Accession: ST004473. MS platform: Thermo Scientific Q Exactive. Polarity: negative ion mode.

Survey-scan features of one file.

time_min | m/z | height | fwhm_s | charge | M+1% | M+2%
7.02 | 840.669 | 1.1e5 | 50 | 3 | 108 | -
7.02 | 980.013 | 1.1e5 | 36 | - | - | -
7.02 | 164.012 | 1.1e5 | 7 | - | - | -
7.02 | 278.477 | 1.0e5 | 29 | - | - | -
7.02 | 604.331 | 1.0e5 | 27 | - | - | -
7.02 | 589.992 | 1.0e5 | 11 | - | - | -
7.02 | 447.985 | 9.7e4 | 27 | - | - | -
7.02 | 768.668 | 9.3e4 | 27 | - | - | -
7.02 | 143.970 | 9.2e4 | 46 | - | - | -
7.02 | 978.680 | 9.1e4 | 17 | - | - | -
7.02 | 728.672 | 8.9e4 | 20 | 3 | 81 | -
7.02 | 728.006 | 8.1e4 | 43 | - | - | -
7.02 | 917.510 | 7.9e4 | 73 | - | - | -
7.02 | 639.002 | 7.7e4 | 49 | - | - | -
7.02 | 129.940 | 7.7e4 | 27 | - | - | -
7.02 | 201.967 | 7.6e4 | 31 | - | - | -
7.02 | 608.325 | 7.3e4 | 16 | - | - | -
7.02 | 319.241 | 7.2e4 | 39 | - | - | -
7.02 | 355.485 | 6.0e4 | 13 | - | - | -
7.02 | 622.665 | 6.0e4 | 18 | - | - | -
7.05 | 144.067 | 4.5e5 | 13 | - | - | -
7.05 | 466.984 | 3.8e5 | 53 | - | - | -
7.05 | 193.070 | 3.4e5 | 13 | - | - | -
7.05 | 513.996 | 3.2e5 | 51 | - | - | -
7.05 | 492.487 | 3.1e5 | 67 | 1 | 50 | -
7.05 | 121.033 | 2.8e5 | 16 | - | - | -
7.05 | 112.999 | 2.6e5 | 11 | - | - | -
7.05 | 105.019 | 2.2e5 | 10 | - | - | -
7.05 | 203.042 | 2.1e5 | 11 | - | - | -
7.05 | 874.672 | 1.9e5 | 9 | - | - | -
7.05 | 587.329 | 1.7e5 | 9 | - | - | -
7.05 | 359.979 | 1.7e5 | 70 | - | - | -
7.05 | 766.669 | 1.7e5 | 6 | - | - | -
7.05 | 658.666 | 1.7e5 | 29 | - | - | -
7.05 | 127.015 | 1.6e5 | 72 | - | - | -
7.05 | 568.996 | 1.6e5 | 27 | - | - | -
7.05 | 569.995 | 1.6e5 | 98 | - | - | -
7.05 | 621.001 | 1.5e5 | 23 | - | - | -
7.05 | 767.336 | 1.5e5 | 17 | - | - | -
7.05 | 640.999 | 1.5e5 | 64 | - | - | -
7.05 | 178.950 | 1.4e5 | 31 | - | - | -
7.05 | 138.067 | 1.3e5 | 11 | - | - | -
7.05 | 174.105 | 1.2e5 | 13 | - | - | -
7.05 | 927.011 | 1.2e5 | 18 | - | - | -
7.05 | 606.995 | 1.2e5 | 44 | - | - | -
7.05 | 928.340 | 1.2e5 | 7 | - | - | -
7.05 | 122.045 | 1.2e5 | 9 | - | - | -
7.05 | 942.015 | 1.2e5 | 53 | - | - | -
7.05 | 842.001 | 1.1e5 | 24 | - | - | -
7.05 | 213.045 | 1.1e5 | 7 | - | - | -
7.05 | 468.981 | 1.1e5 | 16 | - | - | -
7.05 | 781.009 | 1.0e5 | 59 | - | - | -
7.05 | 330.980 | 9.8e4 | 27 | - | - | -
7.05 | 87.999 | 9.1e4 | 54 | - | - | -
7.05 | 163.040 | 9.0e4 | 16 | - | - | -
7.05 | 147.049 | 8.8e4 | 6 | - | - | -
7.05 | 215.129 | 7.7e4 | 9 | - | - | -
7.05 | 291.210 | 7.7e4 | 54 | - | - | -
7.05 | 757.502 | 7.0e4 | 13 | - | - | -
7.05 | 650.496 | 6.4e4 | 6 | - | - | -
7.05 | 943.512 | 6.3e4 | 10 | - | - | -
7.05 | 273.484 | 6.3e4 | 16 | - | - | -
7.05 | 183.999 | 5.1e4 | 11 | - | - | -
7.07 | 102.020 | 4.1e5 | 13 | - | - | -
7.07 | 329.093 | 3.6e5 | 13 | - | - | -
7.07 | 87.009 | 3.5e5 | 52 | - | - | -
7.07 | 130.051 | 1.9e5 | 14 | - | - | -
7.07 | 126.031 | 1.9e5 | 27 | - | - | -
7.07 | 192.067 | 1.5e5 | 17 | - | - | -
7.07 | 120.049 | 1.2e5 | 10 | - | - | -
7.07 | 782.008 | 8.6e4 | 44 | - | - | -
7.07 | 157.070 | 7.1e4 | 9 | - | - | -
7.07 | 156.067 | 7.1e4 | 49 | - | - | -
7.07 | 91.031 | 6.6e4 | 7 | - | - | -
7.09 | 88.004 | 4.0e5 | 17 | - | - | -
7.09 | 165.078 | 2.4e5 | 13 | - | - | -
7.09 | 200.932 | 1.3e5 | 16 | - | - | -
7.09 | 201.113 | 1.2e5 | 14 | - | - | -
7.09 | 185.082 | 1.0e5 | 40 | - | - | -
7.09 | 137.083 | 9.9e4 | 11 | - | - | -
7.09 | 182.002 | 5.0e4 | 13 | - | - | -
7.12 | 96.922 | 4.2e5 | 20 | - | - | -
7.12 | 98.025 | 2.2e5 | 49 | - | - | -
7.12 | 144.870 | 2.1e5 | 13 | - | - | -
7.12 | 146.867 | 1.9e5 | 16 | - | - | -
7.12 | 137.024 | 1.5e5 | 35 | - | - | -
7.12 | 117.056 | 1.2e5 | 23 | - | - | -
7.12 | 198.935 | 1.1e5 | 17 | - | - | -
7.12 | 269.212 | 1.0e5 | 27 | - | - | -
7.12 | 118.051 | 1.0e5 | 23 | - | - | -
7.12 | 128.072 | 9.3e4 | 27 | - | - | -
7.12 | 186.113 | 9.2e4 | 11 | - | - | -
7.12 | 171.066 | 9.1e4 | 19 | - | - | -
7.12 | 125.097 | 6.8e4 | 43 | - | - | -
7.12 | 202.929 | 6.2e4 | 6 | - | - | -
7.12 | 157.050 | 5.7e4 | 24 | - | - | -
7.12 | 271.228 | 4.5e4 | 13 | - | - | -
7.12 | 222.077 | 4.5e4 | 6 | - | - | -
7.12 | 89.015 | 4.0e4 | 13 | - | - | -
7.14 | 87.045 | 4.2e5 | 85 | - | - | -
7.14 | 198.954 | 3.6e5 | 186 | - | - | -
7.14 | 164.072 | 2.6e5 | 19 | - | - | -
7.14 | 171.103 | 2.2e5 | 195 | - | - | -
7.14 | 157.087 | 1.7e5 | 610 | - | - | -
7.14 | 130.889 | 1.4e5 | 9 | - | - | -
7.14 | 128.892 | 1.2e5 | 9 | - | - | -
7.14 | 131.071 | 1.2e5 | 49 | - | - | -
7.14 | 252.942 | 1.2e5 | 13 | - | - | -
7.14 | 152.035 | 9.5e4 | 100 | - | - | -
7.14 | 197.958 | 9.1e4 | 16 | - | - | -
7.14 | 335.125 | 8.6e4 | 13 | - | - | -
7.14 | 76.031 | 7.4e4 | 20 | - | - | -
7.14 | 297.243 | 7.1e4 | 16 | - | - | -
7.14 | 192.958 | 6.9e4 | 14 | - | - | -
7.14 | 232.925 | 6.6e4 | 22 | - | - | -
7.14 | 126.056 | 6.6e4 | 30 | - | - | -
7.14 | 141.092 | 6.5e4 | 121 | - | - | -
7.14 | 168.136 | 4.6e4 | 9 | - | - | -
7.14 | 99.045 | 4.6e4 | 101 | - | - | -
7.14 | 254.939 | 4.4e4 | 9 | - | - | -
7.14 | 114.056 | 4.3e4 | 35 | - | - | -
7.14 | 132.886 | 4.2e4 | 6 | - | - | -
7.17 | 138.056 | 4.3e5 | 11 | - | - | -
7.17 | 116.972 | 4.2e5 | 70 | - | - | -
7.17 | 169.070 | 3.9e5 | 10 | - | - | -
7.17 | 135.045 | 3.1e5 | 139 | - | - | -
7.17 | 258.921 | 2.8e5 | 13 | - | - | -
7.17 | 122.061 | 2.8e5 | 10 | - | - | -
7.17 | 144.045 | 2.4e5 | 49 | - | - | -
7.17 | 143.071 | 1.9e5 | 96 | - | - | -
7.17 | 218.093 | 1.9e5 | 57 | - | - | -
7.17 | 158.061 | 1.8e5 | 33 | - | - | -
7.17 | 164.838 | 1.6e5 | 10 | - | - | -
7.17 | 118.969 | 1.6e5 | 26 | - | - | -
7.17 | 108.045 | 1.4e5 | 11 | - | - | -
7.17 | 276.932 | 1.4e5 | 16 | - | - | -
7.17 | 464.302 | 1.3e5 | 13 | - | - | -
7.17 | 175.001 | 1.3e5 | 13 | - | - | -
7.17 | 323.011 | 1.2e5 | 7 | - | - | -
7.17 | 151.040 | 1.1e5 | 256 | - | - | -
7.17 | 122.025 | 9.7e4 | 9 | - | - | -
7.17 | 248.973 | 9.7e4 | 121 | - | - | -
7.17 | 86.025 | 9.4e4 | 122 | - | - | -
7.17 | 300.968 | 8.2e4 | 7 | - | - | -
7.17 | 144.111 | 7.9e4 | 174 | - | - | -
7.17 | 257.925 | 6.8e4 | 10 | - | - | -
7.17 | 222.991 | 6.6e4 | 9 | - | - | -
7.17 | 275.982 | 6.5e4 | 6 | - | - | -
7.17 | 115.004 | 6.3e4 | 10 | - | - | -
7.17 | 160.040 | 6.2e4 | 14 | - | - | -
7.17 | 127.076 | 6.2e4 | 70 | - | - | -
7.17 | 118.030 | 5.9e4 | 117 | - | - | -
7.17 | 151.062 | 4.2e4 | 30 | - | - | -
7.17 | 188.035 | 4.1e4 | 7 | - | - | -
7.17 | 259.921 | 4.0e4 | 7 | - | - | -
7.17 | 128.901 | 3.9e4 | 16 | - | - | -
7.17 | 171.056 | 3.8e4 | 9 | - | - | -
7.19 | 162.842 | 4.4e5 | 10 | - | - | -
7.19 | 164.839 | 4.3e5 | 10 | - | - | -
7.19 | 210.932 | 3.6e5 | 16 | - | - | -
7.19 | 173.004 | 3.0e5 | 11 | - | - | -
7.19 | 157.908 | 3.0e5 | 6 | - | - | -
7.19 | 236.045 | 2.7e5 | 11 | - | - | -
7.19 | 146.025 | 2.6e5 | 22 | - | - | -
7.19 | 98.967 | 2.6e5 | 24 | - | - | -
7.19 | 130.957 | 2.4e5 | 13 | - | - | -
7.19 | 135.895 | 2.4e5 | 20 | - | - | -
7.19 | 287.034 | 2.2e5 | 9 | - | - | -
7.19 | 205.050 | 2.1e5 | 17 | - | - | -
7.19 | 152.884 | 2.1e5 | 16 | - | - | -
7.19 | 276.978 | 2.1e5 | 9 | - | - | -
7.19 | 148.040 | 1.9e5 | 67 | - | - | -
7.19 | 128.999 | 1.7e5 | 17 | - | - | -
7.19 | 312.908 | 1.7e5 | 14 | 1 | 24 | 40
7.19 | 166.835 | 1.7e5 | 10 | 1 | 17 | 46
7.19 | 220.031 | 1.6e5 | 14 | - | - | -
7.19 | 225.026 | 1.3e5 | 10 | - | - | -
7.19 | 187.039 | 1.3e5 | 11 | - | - | -
7.19 | 132.900 | 1.2e5 | 19 | - | - | -
7.19 | 166.836 | 1.2e5 | 10 | - | - | -
7.19 | 329.923 | 1.1e5 | 10 | - | - | -
7.19 | 329.081 | 1.1e5 | 6 | - | - | -
7.19 | 130.996 | 1.1e5 | 26 | - | - | -
7.19 | 132.954 | 9.0e4 | 11 | - | - | -
7.19 | 136.040 | 8.9e4 | 30 | - | - | -
7.19 | 162.020 | 8.7e4 | 125 | - | - | -
7.19 | 209.934 | 8.7e4 | 16 | - | - | -
7.19 | 80.965 | 8.5e4 | 9 | - | - | -
7.19 | 137.892 | 7.9e4 | 16 | - | - | -
7.19 | 140.963 | 7.7e4 | 6 | - | - | -
7.19 | 188.023 | 7.7e4 | 11 | - | - | -
7.19 | 209.057 | 7.3e4 | 4 | - | - | -
7.19 | 192.030 | 6.8e4 | 11 | - | - | -
7.19 | 233.045 | 6.8e4 | 10 | - | - | -
7.19 | 126.904 | 6.4e4 | 22 | - | - | -
7.19 | 120.045 | 6.3e4 | 22 | - | - | -
7.19 | 145.041 | 6.3e4 | 46 | - | - | -
7.19 | 278.975 | 6.2e4 | 9 | - | - | -
7.19 | 165.837 | 6.2e4 | 10 | - | - | -
7.19 | 167.997 | 6.1e4 | 11 | - | - | -
7.19 | 207.047 | 6.1e4 | 20 | - | - | -
7.19 | 173.045 | 6.0e4 | 7 | - | - | -
7.19 | 213.052 | 5.9e4 | 19 | - | - | -
7.19 | 137.987 | 5.9e4 | 11 | - | - | -
7.19 | 123.020 | 5.7e4 | 13 | - | - | -
7.19 | 155.108 | 5.5e4 | 143 | - | - | -
7.19 | 231.062 | 4.9e4 | 7 | - | - | -
7.19 | 328.757 | 4.8e4 | 10 | - | - | -
7.19 | 157.062 | 4.8e4 | 7 | - | - | -
7.19 | 311.912 | 4.6e4 | 10 | - | - | -
7.19 | 144.030 | 4.5e4 | 14 | - | - | -
7.19 | 208.061 | 4.4e4 | 9 | - | - | -
7.19 | 102.064 | 3.9e4 | 57 | - | - | -
7.21 | 150.886 | 2.1e5 | 14 | - | - | -
7.21 | 268.801 | 2.0e5 | 14 | - | - | -
7.21 | 223.029 | 1.5e5 | 10 | - | - | -
7.21 | 210.842 | 1.2e5 | 14 | - | - | -
7.21 | 94.030 | 1.0e5 | 24 | - | - | -
7.21 | 194.046 | 6.4e4 | 11 | - | - | -
7.21 | 161.036 | 6.3e4 | 22 | - | - | -
7.21 | 154.881 | 6.3e4 | 16 | - | - | -
7.21 | 246.913 | 5.6e4 | 11 | - | - | -
7.21 | 89.035 | 4.9e4 | 36 | - | - | -
7.21 | 189.036 | 4.6e4 | 9 | - | - | -
7.21 | 272.795 | 4.3e4 | 10 | - | - | -
7.21 | 203.046 | 4.0e4 | 25 | - | - | -
7.24 | 209.949 | 4.3e5 | 9 | 1 | 13 | 11
7.24 | 199.170 | 3.0e5 | 351 | - | - | -
7.24 | 138.020 | 2.8e5 | 152 | - | - | -
7.24 | 266.804 | 1.3e5 | 14 | - | - | -
7.24 | 134.036 | 9.0e4 | 72 | - | - | -
7.24 | 221.041 | 8.8e4 | 13 | - | - | -
7.24 | 213.186 | 7.8e4 | 120 | - | - | -
7.24 | 189.861 | 7.3e4 | 11 | - | - | -
7.24 | 136.991 | 5.8e4 | 75 | - | - | -
7.24 | 326.760 | 5.8e4 | 10 | - | - | -
7.24 | 212.839 | 5.7e4 | 13 | - | - | -
7.24 | 182.057 | 5.7e4 | 33 | - | - | -
7.24 | 165.050 | 5.0e4 | 61 | - | - | -
7.24 | 191.859 | 4.5e4 | 7 | - | - | -
7.24 | 304.872 | 3.9e4 | 10 | - | - | -
7.26 | 129.092 | 3.3e5 | 149 | 1 | 8 | -
7.26 | 243.082 | 3.0e5 | 35 | - | - | -
7.26 | 263.063 | 1.7e5 | 10 | - | - | -
7.26 | 270.798 | 1.5e5 | 11 | - | - | -
7.26 | 183.005 | 9.5e4 | 121 | - | - | -
7.26 | 252.979 | 7.4e4 | 14 | - | - | -
7.26 | 265.060 | 4.7e4 | 10 | - | - | -
7.26 | 187.061 | 4.5e4 | 14 | - | - | -
7.26 | 228.026 | 4.2e4 | 28 | - | - | -
7.29 | 74.024 | 2.4e5 | 39 | - | - | -
7.29 | 250.982 | 1.8e5 | 19 | - | - | -
7.29 | 140.963 | 1.1e5 | 13 | - | - | -
7.29 | 286.912 | 4.7e4 | 22 | - | - | -
7.29 | 111.009 | 3.9e4 | 98 | - | - | -
7.31 | 154.062 | 2.9e5 | 36 | - | - | -
7.31 | 389.291 | 2.1e5 | 138 | 1 | 26 | -
7.31 | 115.070 | 2.0e5 | 372 | - | - | -
7.31 | 94.005 | 1.0e5 | 120 | - | - | -
7.31 | 79.939 | 6.7e4 | 13 | - | - | -
7.31 | 113.061 | 6.3e4 | 96 | - | - | -
7.31 | 94.951 | 5.2e4 | 51 | - | - | -
7.33 | 113.055 | 9.2e4 | 120 | - | - | -
7.33 | 116.080 | 5.0e4 | 95 | - | - | -
7.33 | 248.838 | 4.6e4 | 14 | - | - | -
7.36 | 306.058 | 2.6e5 | 10 | - | - | -
7.36 | 111.020 | 1.9e5 | 97 | - | - | -
7.36 | 235.072 | 1.7e5 | 12 | 1 | 18 | -
7.36 | 89.043 | 1.4e5 | 36 | - | - | -
7.36 | 141.070 | 1.0e5 | 12 | - | - | -
7.36 | 95.010 | 5.5e4 | 17 | - | - | -
7.38 | 235.954 | 9.9e4 | 61 | - | - | -
7.38 | 110.025 | 6.3e4 | 30 | - | - | -
7.38 | 303.083 | 5.9e4 | 7 | - | - | -
7.38 | 321.103 | 5.6e4 | 9 | - | - | -
7.38 | 250.835 | 5.4e4 | 17 | - | - | -
7.41 | 112.052 | 3.8e5 | 40 | - | - | -
7.41 | 119.947 | 3.6e5 | 68 | - | - | -
7.41 | 98.061 | 2.1e5 | 13 | - | - | -
7.41 | 265.075 | 1.4e5 | 172 | - | - | -
7.41 | 74.962 | 1.0e5 | 60 | - | - | -
7.41 | 256.851 | 5.0e4 | 22 | - | - | -
7.41 | 132.920 | 4.1e4 | 26 | - | - | -
7.41 | 76.959 | 3.8e4 | 44 | - | - | -
7.43 | 302.066 | 1.7e5 | 9 | - | - | -
7.43 | 86.000 | 1.4e5 | 117 | - | - | -
7.43 | 121.944 | 1.3e5 | 65 | - | - | -
7.43 | 96.977 | 1.1e5 | 75 | - | - | -
7.43 | 261.067 | 7.8e4 | 29 | - | - | -
7.43 | 135.031 | 7.1e4 | 10 | - | - | -
7.43 | 304.063 | 6.1e4 | 9 | - | - | -
7.43 | 258.848 | 5.6e4 | 22 | - | - | -
7.43 | 199.134 | 3.8e4 | 146 | - | - | -
7.45 | 171.139 | 3.5e5 | 369 | - | - | -
7.45 | 246.056 | 3.2e5 | 44 | - | - | -
7.45 | 326.111 | 9.9e4 | 9 | - | - | -
7.48 | 158.127 | 7.4e4 | 97 | - | - | -
7.50 | 140.964 | 1.2e5 | 20 | - | - | -
7.50 | 200.889 | 7.0e4 | 36 | - | - | -
7.53 | 76.970 | 3.1e5 | 90 | - | - | -
7.53 | 156.001 | 1.1e5 | 97 | - | - | -
7.55 | 240.882 | 4.6e4 | 48 | - | - | -
7.58 | 238.885 | 6.4e4 | 41 | - | - | -
7.58 | 94.951 | 5.6e4 | 28 | - | - | -
7.58 | 156.005 | 4.5e4 | 117 | - | - | -
7.58 | 304.857 | 4.1e4 | 50 | - | - | -
7.60 | 176.984 | 1.3e5 | 63 | - | - | -
7.60 | 198.892 | 1.0e5 | 35 | - | - | -
7.60 | 145.050 | 5.7e4 | 6 | - | - | -
7.60 | 250.145 | 4.8e4 | 117 | - | - | -
7.62 | 176.002 | 9.2e4 | 15 | - | - | -
7.62 | 134.973 | 4.4e4 | 68 | - | - | -
7.70 | 141.070 | 1.1e5 | 7 | - | - | -
7.70 | 91.031 | 9.9e4 | 23 | - | - | -
7.70 | 89.051 | 4.7e4 | 31 | - | - | -
7.70 | 231.135 | 3.9e4 | 15 | - | - | -
7.72 | 90.028 | 1.2e5 | 32 | - | - | -
7.72 | 114.031 | 9.4e4 | 10 | - | - | -
7.72 | 97.004 | 9.2e4 | 10 | - | - | -
7.72 | 214.995 | 6.1e4 | 10 | - | - | -
7.75 | 115.007 | 7.0e4 | 121 | - | - | -
7.75 | 375.131 | 6.2e4 | 9 | - | - | -
7.75 | 159.066 | 5.6e4 | 69 | - | - | -
7.77 | 255.089 | 1.1e5 | 9 | - | - | -
7.77 | 435.152 | 6.9e4 | 7 | - | - | -
7.79 | 185.043 | 1.1e5 | 13 | - | - | -
7.79 | 145.050 | 7.7e4 | 15 | - | - | -
7.79 | 78.986 | 4.3e4 | 10 | - | - | -
7.82 | 103.073 | 1.6e5 | 13 | - | - | -
7.82 | 151.061 | 5.2e4 | 57 | - | - | -
7.82 | 95.010 | 5.2e4 | 55 | - | - | -
7.84 | 313.098 | 7.7e4 | 10 | - | - | -
7.84 | 156.965 | 7.6e4 | 55 | - | - | -
7.84 | 286.891 | 6.3e4 | 44 | - | - | -
7.84 | 182.923 | 5.0e4 | 51 | - | - | -
7.87 | 246.898 | 9.9e4 | 67 | - | - | -
7.87 | 359.152 | 9.2e4 | 13 | 1 | 25 | -
7.92 | 307.112 | 7.3e4 | 15 | - | - | -
7.92 | 281.108 | 5.3e4 | 18 | - | - | -
7.92 | 262.929 | 4.9e4 | 68 | - | - | -
7.94 | 205.098 | 3.9e5 | 9 | 1 | 13 | -
7.94 | 180.926 | 1.4e5 | 71 | - | - | -
7.96 | 235.072 | 9.0e4 | 12 | - | - | -
7.96 | 222.937 | 7.5e4 | 73 | - | - | -
7.96 | 145.050 | 5.9e4 | 9 | - | - | -
7.96 | 244.109 | 3.8e4 | 7 | - | - | -
7.99 | 210.041 | 5.0e4 | 15 | - | - | -
8.01 | 163.082 | 5.1e4 | 23 | - | - | -
8.06 | 145.050 | 6.2e4 | 27 | - | - | -
8.06 | 145.971 | 4.4e4 | 59 | - | - | -
8.16 | 142.996 | 4.9e4 | 87 | - | - | -
8.18 | 140.963 | 1.4e5 | 22 | - | - | -
8.18 | 218.006 | 9.8e4 | 41 | - | - | -
8.23 | 217.999 | 1.5e5 | 7 | - | - | -
8.23 | 151.026 | 4.8e4 | 14 | - | - | -
8.26 | 88.040 | 3.1e5 | 6 | - | - | -
8.26 | 259.113 | 9.4e4 | 14 | - | - | -
8.28 | 322.077 | 2.9e5 | 11 | - | - | -
8.28 | 194.046 | 1.3e5 | 13 | - | - | -
8.28 | 346.050 | 6.8e4 | 11 | - | - | -
8.28 | 368.032 | 4.3e4 | 14 | - | - | -
8.30 | 88.040 | 4.3e5 | 9 | - | - | -
8.30 | 276.062 | 2.9e5 | 9 | 1 | 8 | 31
8.30 | 240.085 | 2.7e5 | 10 | 1 | 9 | -
8.30 | 303.081 | 2.6e5 | 9 | 1 | 13 | -
8.30 | 219.101 | 1.8e5 | 10 | - | - | -
8.30 | 322.088 | 1.8e5 | 11 | - | - | -
8.30 | 459.196 | 1.1e5 | 9 | - | - | -
8.30 | 244.100 | 1.0e5 | 11 | - | - | -
8.30 | 298.044 | 9.1e4 | 13 | - | - | -
8.30 | 321.081 | 8.9e4 | 10 | - | - | -
8.30 | 445.200 | 8.2e4 | 7 | - | - | -
8.30 | 364.124 | 7.9e4 | 10 | - | - | -
8.30 | 153.103 | 7.8e4 | 9 | - | - | -
8.30 | 382.110 | 7.5e4 | 11 | - | - | -
8.30 | 318.029 | 6.2e4 | 10 | - | - | -
8.30 | 320.026 | 5.9e4 | 11 | - | - | -
8.30 | 132.045 | 5.2e4 | 13 | - | - | -
8.30 | 262.067 | 4.7e4 | 14 | - | - | -
8.30 | 481.178 | 4.5e4 | 6 | - | - | -
8.30 | 302.060 | 4.1e4 | 11 | - | - | -
8.33 | 112.052 | 3.8e5 | 54 | - | - | -
8.33 | 127.001 | 1.6e5 | 108 | - | - | -
8.33 | 141.071 | 1.5e5 | 14 | - | - | -
8.33 | 344.070 | 4.8e4 | 13 | - | - | -
8.33 | 219.001 | 4.5e4 | 13 | - | - | -
8.35 | 176.984 | 1.0e5 | 17 | - | - | -
8.37 | 181.073 | 1.8e5 | 10 | - | - | -
8.37 | 218.007 | 1.6e5 | 11 | - | - | -
8.42 | 101.981 | 5.6e4 | 59 | - | - | -
8.45 | 336.136 | 8.4e4 | 16 | - | - | -
8.45 | 305.018 | 5.6e4 | 14 | - | - | -
8.47 | 162.960 | 1.8e5 | 58 | - | - | -
8.47 | 286.974 | 5.9e4 | 48 | - | - | -
8.47 | 100.986 | 4.5e4 | 73 | - | - | -
8.49 | 204.971 | 2.2e5 | 52 | - | - | -
8.49 | 140.964 | 1.6e5 | 20 | - | - | -
8.49 | 139.015 | 6.5e4 | 20 | - | - | -
8.49 | 334.896 | 3.8e4 | 19 | - | - | -
8.52 | 181.009 | 2.8e5 | 61 | - | - | -
